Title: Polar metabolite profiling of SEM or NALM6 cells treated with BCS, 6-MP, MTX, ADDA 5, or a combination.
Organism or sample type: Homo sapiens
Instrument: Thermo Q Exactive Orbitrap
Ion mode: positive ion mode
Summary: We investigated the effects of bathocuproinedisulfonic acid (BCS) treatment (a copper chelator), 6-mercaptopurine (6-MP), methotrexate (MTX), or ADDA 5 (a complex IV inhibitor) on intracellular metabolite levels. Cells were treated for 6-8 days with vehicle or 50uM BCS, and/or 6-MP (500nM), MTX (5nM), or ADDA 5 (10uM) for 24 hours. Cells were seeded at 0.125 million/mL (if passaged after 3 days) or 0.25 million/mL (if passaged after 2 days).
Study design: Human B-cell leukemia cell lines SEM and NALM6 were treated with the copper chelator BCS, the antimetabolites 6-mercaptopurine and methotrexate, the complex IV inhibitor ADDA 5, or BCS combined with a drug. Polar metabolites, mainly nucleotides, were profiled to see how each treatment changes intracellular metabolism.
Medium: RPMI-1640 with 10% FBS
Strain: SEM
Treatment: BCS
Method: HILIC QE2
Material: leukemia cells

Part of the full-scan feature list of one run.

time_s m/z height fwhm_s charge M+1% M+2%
48 112.076 1.3e5 7 - - -
49 420.332 7.7e5 21 - - -
49 86.084 6.5e5 7 - - -
49 721.505 4.4e5 27 1 41 -
49 135.067 4.0e5 51 - - -
49 460.203 3.4e5 10 - - -
49 131.082 3.3e5 21 - - -
49 239.139 2.7e5 21 - - -
49 380.167 2.6e5 17 - - -
49 72.044 1.9e5 24 - - -
49 160.072 1.8e5 23 - - -
49 191.112 1.5e5 21 - - -
49 201.098 1.5e5 13 - - -
49 114.055 1.3e5 39 - - -
51 172.072 3.7e5 24 - - -
51 127.050 2.9e5 21 - - -
51 352.321 1.6e5 30 - - -
52 144.077 6.1e5 20 - - -
52 170.093 4.9e5 18 - - -
52 154.990 3.7e5 17 - - -
52 218.104 3.0e5 26 - - -
52 130.061 2.7e5 30 - - -
52 223.119 1.7e5 13 - - -
52 132.077 1.6e5 29 - - -
52 518.256 1.6e5 17 - - -
52 277.199 1.4e5 39 - - -
54 91.050 1.5e5 26 - - -
55 126.093 4.5e5 18 - - -
55 98.068 2.8e5 12 - - -
57 174.090 2.1e5 33 - - -
58 188.093 6.3e5 48 - - -
58 217.120 5.0e5 26 - - -
58 229.120 3.6e5 32 - - -
58 245.151 2.8e5 9 - - -
58 204.088 2.0e5 23 - - -
58 203.104 1.8e5 11 - - -
58 258.146 1.8e5 48 - - -
58 124.022 1.5e5 14 - - -
58 265.141 1.3e5 21 - - -
60 243.135 2.9e5 32 - - -
